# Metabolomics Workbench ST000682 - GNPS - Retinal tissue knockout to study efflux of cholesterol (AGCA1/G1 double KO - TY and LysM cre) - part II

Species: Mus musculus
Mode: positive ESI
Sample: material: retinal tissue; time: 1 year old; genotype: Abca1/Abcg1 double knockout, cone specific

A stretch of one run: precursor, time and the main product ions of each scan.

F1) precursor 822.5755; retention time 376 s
# M/Z	Relative
184.073	13
185.075	4
637.555	11
811.596	100
822.583	53

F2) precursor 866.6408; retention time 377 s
# M/Z	Relative
184.073	20
808.586	100
858.602	44
866.635	26

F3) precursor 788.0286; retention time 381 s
# M/Z	Relative
184.073	5
579.537	100
751.549	7

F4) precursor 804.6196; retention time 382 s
# M/Z	Relative
184.074	35
579.536	100
603.536	10
647.503	5
649.518	4
746.570	82
751.551	5
787.592	70
788.544	58
804.613	65

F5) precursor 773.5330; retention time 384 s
# M/Z	Relative
184.073	46
185.076	6
719.587	100

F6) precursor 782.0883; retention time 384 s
# M/Z	Relative
184.073	35
719.585	17
773.519	8
773.587	100

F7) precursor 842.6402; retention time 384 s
# M/Z	Relative
184.073	16
655.566	7
656.566	12
657.571	64
701.548	24
773.583	15
782.568	38
784.584	100

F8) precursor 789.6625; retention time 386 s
# M/Z	Relative
184.073	23
339.289	20
625.520	100
731.607	5
766.567	51

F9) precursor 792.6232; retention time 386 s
# M/Z	Relative
184.073	28
625.519	8
651.532	30
734.569	100
766.561	4

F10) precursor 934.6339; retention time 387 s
# M/Z	Relative
184.073	16
651.535	5
681.575	6
725.553	47
734.567	19
792.586	16
866.574	43
934.634	100

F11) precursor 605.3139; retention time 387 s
# M/Z	Relative
117.009	12
575.302	29
605.309	100

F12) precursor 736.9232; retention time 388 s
# M/Z	Relative
184.073	100
185.076	26
186.078	11
732.613	31

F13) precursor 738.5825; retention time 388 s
# M/Z	Relative
184.073	34
185.076	13
186.077	10
736.578	59
738.582	100

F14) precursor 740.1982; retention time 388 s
# M/Z	Relative
184.073	16
185.076	8
186.076	9
736.574	28
738.583	100

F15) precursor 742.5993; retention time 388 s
# M/Z	Relative
184.073	50
601.519	100
734.572	7
736.574	14
738.585	52

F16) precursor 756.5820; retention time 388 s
# M/Z	Relative
146.981	8
266.284	12
279.270	7
364.263	31
385.275	100
551.503	11
573.486	23
607.509	13
697.478	40
748.531	14

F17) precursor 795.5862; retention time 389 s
# M/Z	Relative
551.501	8
573.487	15
579.535	52
697.479	21
756.553	100
778.561	9
795.593	9

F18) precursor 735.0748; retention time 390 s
# M/Z	Relative
86.097	4
125.000	9
184.073	100
185.075	12
674.513	5
732.228	5

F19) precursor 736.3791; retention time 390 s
# M/Z	Relative
125.000	4
184.073	100
185.075	36
186.077	19
734.230	7
734.573	7

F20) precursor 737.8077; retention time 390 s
# M/Z	Relative
184.073	100
185.076	38
186.077	27

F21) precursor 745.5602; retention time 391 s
# M/Z	Relative
184.073	33
185.076	11
186.077	8
734.570	18
737.581	100

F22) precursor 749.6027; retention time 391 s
# M/Z	Relative
279.268	6
364.261	59
365.264	46
385.273	80
386.277	100
508.282	7
509.285	12
608.511	59
731.521	11
737.582	9

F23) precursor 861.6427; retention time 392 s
# M/Z	Relative
184.073	53
760.586	100
761.590	8
818.618	17

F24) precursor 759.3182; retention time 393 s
# M/Z	Relative
184.073	100
185.076	18
530.528	15
548.540	44
671.551	7
689.559	36
734.574	11
735.574	14
756.554	15
757.554	16

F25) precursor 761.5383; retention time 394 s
# M/Z	Relative
125.000	9
184.073	100
184.856	7
184.964	5
185.075	36
759.165	18

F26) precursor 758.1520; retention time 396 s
# M/Z	Relative
184.073	100
609.522	57
750.546	38

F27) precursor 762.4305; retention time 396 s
# M/Z	Relative
125.000	5
184.073	100
185.076	44
186.078	25
757.626	10
758.626	7
760.164	12

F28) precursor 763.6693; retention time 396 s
# M/Z	Relative
184.073	100
185.076	40
186.078	27
761.162	5

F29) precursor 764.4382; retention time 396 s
# M/Z	Relative
184.073	100
185.077	43
186.078	39
187.081	6
579.535	33
623.504	17

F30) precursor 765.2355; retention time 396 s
# M/Z	Relative
184.073	36
185.075	22
186.078	20
187.081	5
579.534	34
580.542	12
623.509	17
624.511	6
763.597	100

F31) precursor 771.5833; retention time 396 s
# M/Z	Relative
184.073	13
186.075	4
579.534	10
580.536	9
623.504	6
760.581	17
763.592	37
764.598	100
765.533	6
765.601	21

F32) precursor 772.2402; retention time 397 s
# M/Z	Relative
184.072	21
579.533	11
580.540	7
599.507	5
624.504	6
760.579	44
761.590	18
763.596	32
764.592	100
765.598	20

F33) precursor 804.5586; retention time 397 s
# M/Z	Relative
184.074	32
653.549	9
760.593	20
761.594	11
763.595	11
764.607	38
782.577	26
783.573	12
794.609	100
804.566	7

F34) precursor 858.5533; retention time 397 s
# M/Z	Relative
184.074	15
653.545	10
663.531	16
760.587	29
761.583	10
764.599	38
782.562	20
783.573	16
794.606	100
804.561	15

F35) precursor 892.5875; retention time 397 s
# M/Z	Relative
184.074	15
675.526	5
751.570	4
760.586	6
764.603	9
782.576	5
794.608	21
799.518	6
834.603	100
858.586	43

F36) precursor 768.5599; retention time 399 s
# M/Z	Relative
184.073	57
579.535	5
627.535	100

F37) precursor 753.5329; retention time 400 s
# M/Z	Relative
362.277	8
363.281	8
390.292	6
392.287	6
551.504	100
553.512	11
579.536	68
612.528	15
692.520	46
694.542	16

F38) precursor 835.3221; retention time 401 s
# M/Z	Relative
125.000	7
184.072	100
184.960	4
185.075	28
832.942	18

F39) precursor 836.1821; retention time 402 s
# M/Z	Relative
184.073	100
185.076	24
186.077	7
651.536	10
833.935	5

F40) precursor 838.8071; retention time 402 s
# M/Z	Relative
184.073	53
185.076	18
186.078	11
651.536	5
653.545	16
835.606	23
836.609	100

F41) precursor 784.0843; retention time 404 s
# M/Z	Relative
184.073	8
387.287	22
390.278	7
635.539	57
748.584	6
776.562	100

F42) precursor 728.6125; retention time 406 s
# M/Z	Relative
184.073	45
264.268	4
548.538	6
577.519	100
710.592	11
718.572	54

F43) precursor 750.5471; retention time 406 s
# M/Z	Relative
184.073	12
361.274	22
387.288	4
390.276	14
577.518	8
609.521	12
710.591	3
718.570	7
745.621	18
750.553	100

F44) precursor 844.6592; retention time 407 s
# M/Z	Relative
184.073	17
649.515	15
651.531	13
703.563	7
773.514	13
786.596	62
810.594	45
820.581	22
832.581	100

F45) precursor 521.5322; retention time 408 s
# M/Z	Relative
252.270	9
253.273	8
264.270	85
265.272	100
282.282	12
283.282	12
503.501	16

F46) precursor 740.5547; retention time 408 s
# M/Z	Relative
264.268	43
265.272	52
282.279	6
283.284	6
503.501	9
521.512	100
740.557	16

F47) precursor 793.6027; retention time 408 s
# M/Z	Relative
341.305	6
342.310	5
650.463	6
651.533	50
652.537	100
653.613	12
654.012	13
654.222	10
654.403	13
654.596	10

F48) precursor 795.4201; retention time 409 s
# M/Z	Relative
651.536	5
652.538	40
653.542	24
654.544	100

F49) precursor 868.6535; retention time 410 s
# M/Z	Relative
184.073	14
673.519	12
771.492	8
810.601	100
814.540	52
868.655	27

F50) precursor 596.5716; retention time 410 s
# M/Z	Relative
59.063	91
596.575	100

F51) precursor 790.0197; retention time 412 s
# M/Z	Relative
184.074	11
649.517	15
747.492	8
762.595	100

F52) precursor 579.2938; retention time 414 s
# M/Z	Relative
250.254	9
262.254	100
280.264	14
301.142	8
528.516	11
546.527	87
564.538	11

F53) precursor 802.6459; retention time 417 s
# M/Z	Relative
184.073	19
413.306	7
649.518	13
734.572	6
744.591	100
747.495	7
774.602	18
790.538	53
790.635	6

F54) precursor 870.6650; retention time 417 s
# M/Z	Relative
184.073	14
812.617	100
862.635	37
870.667	36

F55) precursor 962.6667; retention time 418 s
# M/Z	Relative
184.073	15
812.619	100
862.634	6
870.593	6
870.665	26
962.666	66

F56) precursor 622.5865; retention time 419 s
# M/Z	Relative
59.063	17
586.519	100
622.590	75

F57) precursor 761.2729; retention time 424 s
# M/Z	Relative
184.073	66
185.076	15
266.285	4
313.274	23
339.290	74
364.261	26
390.276	11
561.525	23
702.544	100

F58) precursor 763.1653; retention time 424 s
# M/Z	Relative
125.000	5
184.073	100
185.075	19
761.173	6
761.627	11

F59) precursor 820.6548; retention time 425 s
# M/Z	Relative
184.074	15
762.601	100
816.648	5
820.645	29

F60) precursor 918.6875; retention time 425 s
# M/Z	Relative
184.074	14
762.602	100
820.637	24

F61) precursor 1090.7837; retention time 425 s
# M/Z	Relative
184.073	7
576.569	2
762.602	60
820.648	12
900.692	3
918.682	3
1090.785	100

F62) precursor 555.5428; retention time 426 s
# M/Z	Relative
264.268	16
265.270	36
266.274	27
267.277	9
283.281	4
284.284	4
519.523	8
535.528	8
537.533	100
555.543	19

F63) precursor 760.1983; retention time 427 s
# M/Z	Relative
184.073	100
185.076	5
613.555	45
754.573	50

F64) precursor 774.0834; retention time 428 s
# M/Z	Relative
184.072	16
760.591	100

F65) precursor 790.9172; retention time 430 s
# M/Z	Relative
184.073	100
185.076	32
186.078	13
788.102	6
788.618	5

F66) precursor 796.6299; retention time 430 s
# M/Z	Relative
184.073	34
185.075	9
655.560	29
788.617	10
790.624	100

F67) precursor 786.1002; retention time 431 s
# M/Z	Relative
184.073	8
387.288	8
637.557	100
778.578	37

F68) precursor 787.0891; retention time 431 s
# M/Z	Relative
184.073	30
637.557	100
778.567	48

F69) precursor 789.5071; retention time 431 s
# M/Z	Relative
125.000	8
184.072	100
184.856	7
184.963	5
185.074	38
524.369	4
525.373	6
637.557	4
787.106	24

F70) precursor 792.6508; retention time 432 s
# M/Z	Relative
184.073	81
185.076	22
186.078	9
651.534	40
789.621	100

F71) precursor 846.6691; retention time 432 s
# M/Z	Relative
184.073	15
788.616	100
838.634	14
846.671	24

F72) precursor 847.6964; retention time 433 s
# M/Z	Relative
184.073	16
788.617	40
789.620	100

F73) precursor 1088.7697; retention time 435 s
# M/Z	Relative
184.073	5
203.181	2
294.317	3
307.300	3
361.275	27
392.293	17
611.541	9
734.548	2
752.560	29
1088.769	100

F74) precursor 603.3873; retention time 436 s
# M/Z	Relative
143.016	37
149.023	100
167.033	14
279.161	15
329.211	39
347.214	4
391.285	52
515.416	83
532.440	28

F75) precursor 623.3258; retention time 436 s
# M/Z	Relative
149.022	63
167.032	14
279.164	16
329.216	48
391.281	55
515.411	100
532.419	14
532.445	20
567.264	13
623.327	38

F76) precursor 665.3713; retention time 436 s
# M/Z	Relative
149.023	15
215.142	13
271.206	12
329.212	16
391.285	26
515.413	54
567.258	25
605.314	45
623.328	100
665.367	17

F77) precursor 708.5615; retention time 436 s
# M/Z	Relative
215.143	17
329.214	14
363.287	14
391.283	21
515.413	35
567.262	27
605.318	69
623.328	100
665.370	19
708.564	18

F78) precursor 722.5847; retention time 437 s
# M/Z	Relative
515.409	6
567.262	5
579.532	9
580.534	14
581.539	100
605.315	12
623.320	19
708.563	5

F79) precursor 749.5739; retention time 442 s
# M/Z	Relative
184.073	4
293.230	6
311.239	8
313.274	100
385.274	23
608.558	14
623.506	13
641.514	16
658.541	65

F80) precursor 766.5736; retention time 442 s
# M/Z	Relative
184.073	17
313.274	75
385.275	16
607.560	8
608.561	49
623.511	16
641.516	20
658.539	73
749.604	100
766.568	59

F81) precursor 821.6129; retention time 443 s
# M/Z	Relative
679.568	100
680.570	94
762.603	10
763.604	8

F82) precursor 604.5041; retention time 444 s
# M/Z	Relative
133.085	1
195.123	16
377.327	3
576.558	30
604.505	100

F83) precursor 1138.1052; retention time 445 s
# M/Z	Relative
264.270	4
548.542	58
566.553	22
572.562	30
990.701	100
1132.102	20
1138.109	55

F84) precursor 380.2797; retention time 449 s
# M/Z	Relative
102.129	100
149.024	33
150.026	55
151.028	65
205.087	4
207.090	10
281.168	8
380.278	4

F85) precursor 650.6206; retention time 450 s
# M/Z	Relative
59.063	13
639.497	100
650.621	68

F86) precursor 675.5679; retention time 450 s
# M/Z	Relative
59.063	17
574.560	4
639.495	78
650.622	100
675.565	36

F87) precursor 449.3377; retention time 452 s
# M/Z	Relative
59.063	23
149.023	100
167.034	8
279.160	5
391.284	23
449.338	8

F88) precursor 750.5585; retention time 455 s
# M/Z	Relative
88.113	10
439.204	1
495.267	4
551.329	3
607.392	2
663.458	5
685.439	27
750.559	100

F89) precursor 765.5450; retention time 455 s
# M/Z	Relative
102.128	13
184.073	5
579.537	9
607.394	5
623.503	5
663.455	11
664.467	7
685.439	6
750.562	100

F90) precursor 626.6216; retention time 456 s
# M/Z	Relative
59.063	100
609.573	25
626.617	38

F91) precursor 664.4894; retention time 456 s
# M/Z	Relative
439.201	7
440.206	14
495.266	24
496.269	58
551.328	17
552.332	70
607.389	11
608.394	100
626.627	4

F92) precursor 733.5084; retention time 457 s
# M/Z	Relative
496.269	17
552.334	15
553.332	9
592.568	28
608.395	18
609.399	14
664.454	39
665.477	100
701.407	12
733.506	12

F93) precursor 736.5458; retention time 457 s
# M/Z	Relative
496.271	16
552.335	13
592.573	52
608.395	12
664.454	42
665.477	100
701.412	12
733.515	18
733.585	72
736.557	97

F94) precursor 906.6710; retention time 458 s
# M/Z	Relative
184.073	16
651.532	61
776.594	7
790.629	81
792.551	42
813.682	9
835.661	38
848.612	67
866.660	100

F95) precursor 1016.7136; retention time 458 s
# M/Z	Relative
184.072	14
651.532	79
790.631	75
792.550	48
813.682	8
835.658	29
848.617	67
866.656	100
906.656	8
1016.717	82

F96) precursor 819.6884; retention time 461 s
# M/Z	Relative
184.073	33
185.075	4
761.591	6
790.634	100

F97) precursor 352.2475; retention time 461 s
# M/Z	Relative
59.048	5
59.060	5
74.098	100
87.044	7

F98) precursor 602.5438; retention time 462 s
# M/Z	Relative
250.254	17
264.268	53
282.285	9
301.140	44
302.144	36
352.356	29
544.539	6
562.555	88
580.547	56
602.547	100

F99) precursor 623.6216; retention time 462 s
# M/Z	Relative
59.063	8
250.253	7
264.270	29
301.138	16
302.146	20
352.247	6
352.355	16
562.554	52
580.547	30
602.546	100

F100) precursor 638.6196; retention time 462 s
# M/Z	Relative
59.063	15
264.269	16
301.141	17
352.360	12
562.558	49
580.549	21
602.551	100
603.533	17
623.612	25
638.614	45

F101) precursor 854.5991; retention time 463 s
# M/Z	Relative
309.280	8
785.547	15
795.534	5
816.646	58
828.588	100
828.684	33
854.603	44

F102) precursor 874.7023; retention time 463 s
# M/Z	Relative
184.073	11
785.548	5
795.538	6
816.648	100
828.587	39
828.690	11
854.605	41
874.690	29

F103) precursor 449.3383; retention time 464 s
# M/Z	Relative
59.063	42
149.023	100
167.035	8
279.159	6
391.285	23
449.337	16

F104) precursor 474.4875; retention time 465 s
# M/Z	Relative
107.071	7
149.023	100
167.035	11
279.158	11
380.272	5
391.288	50
449.339	60
474.491	10

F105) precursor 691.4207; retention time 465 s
# M/Z	Relative
301.138	33
341.306	31
413.264	78
552.534	14
601.516	16
636.560	11
641.511	100
643.532	11
660.558	29
691.416	19

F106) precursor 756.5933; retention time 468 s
# M/Z	Relative
184.072	11
365.305	19
392.290	11
413.264	57
607.565	89
653.512	21
748.594	100

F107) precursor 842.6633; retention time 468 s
# M/Z	Relative
184.073	9
392.291	6
415.320	9
607.563	5
665.588	6
748.596	5
756.585	11
806.643	100
842.669	38

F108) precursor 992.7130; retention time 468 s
# M/Z	Relative
184.072	16
415.320	5
607.567	3
665.586	3
748.585	3
756.584	8
806.640	64
842.672	42
992.715	100

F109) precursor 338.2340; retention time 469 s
# M/Z	Relative
59.061	11
149.023	29
301.142	100

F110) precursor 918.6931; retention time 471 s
# M/Z	Relative
184.073	35
591.492	17
633.578	45
647.506	6
774.600	30
776.597	6
796.587	21
835.610	41
835.704	100
918.689	54

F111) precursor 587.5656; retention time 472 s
# M/Z	Relative
313.274	47
314.278	54
551.504	32
551.633	4
552.509	100
570.518	6

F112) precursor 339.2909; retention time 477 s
# M/Z	Relative
55.061	17
59.062	100
60.066	52
60.084	26
61.086	12
69.074	19
102.127	11
127.084	13
135.120	13
339.290	52

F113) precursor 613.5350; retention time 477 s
# M/Z	Relative
264.268	24
265.272	22
313.274	28
314.276	27
339.288	27
340.293	33
577.575	100
578.524	98
595.583	18
596.529	10

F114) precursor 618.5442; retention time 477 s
# M/Z	Relative
313.274	23
314.277	23
339.289	23
340.293	27
361.273	32
577.573	52
578.524	100
595.588	6
596.530	4
613.559	35

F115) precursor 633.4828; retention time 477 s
# M/Z	Relative
340.293	4
361.275	13
577.580	11
578.518	24
613.560	8
618.516	100

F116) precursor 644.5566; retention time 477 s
# M/Z	Relative
361.274	43
387.289	22
577.578	9
578.524	28
613.560	11
618.519	100
627.535	8
633.487	28

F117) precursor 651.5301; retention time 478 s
# M/Z	Relative
361.274	47
387.290	34
577.584	9
578.523	23
613.565	8
618.512	92
627.537	14
633.489	17
633.557	5
644.534	100

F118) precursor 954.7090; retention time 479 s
# M/Z	Relative
496.270	14
608.396	16
618.521	17
644.533	13
664.457	60
675.540	26
681.686	38
727.475	15
727.598	100
954.709	74
